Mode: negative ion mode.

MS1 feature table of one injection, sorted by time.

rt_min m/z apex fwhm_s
11.37 170.835 1.7e1 2
11.37 118.993 8.1e0 6
11.37 178.980 8.1e0 6
11.37 102.949 2.5e1 9
11.37 144.920 1.0e1 6
11.38 100.935 2.8e1 9
11.38 157.864 9.1e0 6
11.39 123.906 7.1e0 6
11.39 129.936 5.1e0 5
11.40 215.868 7.1e0 6
11.41 174.866 9.3e0 7
11.41 145.937 9.1e0 4
11.41 406.286 5.1e0 4
11.42 199.802 1.1e1 4
11.42 405.265 2.4e1 7
11.42 134.988 9.1e0 6
11.44 161.860 1.4e1 3
11.45 125.930 1.9e1 13
11.46 125.875 3.2e1 19
11.48 145.930 1.1e1 7
11.49 163.867 9.1e0 8
11.49 172.868 8.1e0 4
11.51 136.893 1.7e1 5
11.51 174.834 1.1e1 6
11.51 300.888 4.1e0 3
11.52 653.367 1.1e1 5
11.53 405.272 2.2e1 12
11.53 162.840 2.1e1 6
11.53 162.985 1.0e1 8
11.53 178.985 9.1e0 6
11.54 206.974 1.3e1 4
11.54 129.864 6.1e0 4
11.54 179.841 5.1e0 3
11.55 160.842 2.5e1 15
11.55 178.980 1.2e1 5
11.55 199.804 9.1e0 3
11.55 134.991 7.3e0 11
11.55 168.991 3.0e0 5
11.56 183.014 1.4e1 5
11.56 157.867 1.0e1 7
11.58 203.843 5.1e0 4
11.59 103.921 1.6e1 7
11.59 164.844 8.1e0 6
11.60 162.842 2.3e1 3
11.60 102.952 1.7e1 5
11.61 183.015 9.1e0 3
11.63 297.160 2.5e1 10
11.63 187.861 1.1e1 2
11.63 122.892 7.1e0 5
11.63 171.874 5.4e0 4
11.63 198.874 4.1e0 5
11.64 134.895 3.0e1 19
11.64 170.830 1.6e1 4
11.64 146.938 1.4e1 6
11.64 485.280 1.3e1 8
11.65 206.972 1.5e1 2
11.65 114.939 1.4e1 5
11.65 162.989 9.1e0 4
11.65 227.797 4.1e0 6
11.66 266.150 1.3e1 6
11.67 172.868 1.4e1 6
11.67 141.867 1.3e1 2
11.67 163.850 8.2e0 5
11.67 184.869 6.1e0 5
11.68 162.843 3.0e1 3
11.69 117.928 3.8e1 50
11.69 172.834 2.2e1 6
11.69 189.858 6.1e0 2
11.69 112.984 6.1e0 3
11.70 170.837 1.7e1 3
11.70 141.873 6.1e0 4
11.70 178.977 7.1e0 8
11.71 216.851 1.1e1 4
11.72 144.924 1.3e1 4
11.72 178.977 7.1e0 8
11.73 103.924 1.1e1 6
11.73 272.787 1.0e1 5
11.74 199.807 1.2e1 8
11.74 178.864 6.1e0 3
11.75 172.827 9.8e0 3
11.75 143.989 6.1e0 4
11.77 134.899 2.6e1 5
11.77 199.859 1.7e1 4
11.77 114.939 1.5e1 6
11.77 311.164 1.3e1 11
11.77 159.874 1.0e1 4
11.77 174.874 9.1e0 3
11.78 168.839 1.5e1 6
11.80 170.837 2.2e1 4
11.81 206.971 1.7e1 7
11.81 162.838 2.4e1 4
11.81 161.861 1.2e1 6
11.82 279.169 4.1e0 4
11.83 103.921 9.1e0 14
11.83 187.859 7.1e0 4
11.83 112.980 5.1e0 4
11.83 200.854 4.1e0 4
11.84 153.873 9.6e0 5
11.84 143.990 6.9e0 3
11.85 162.845 1.5e1 6
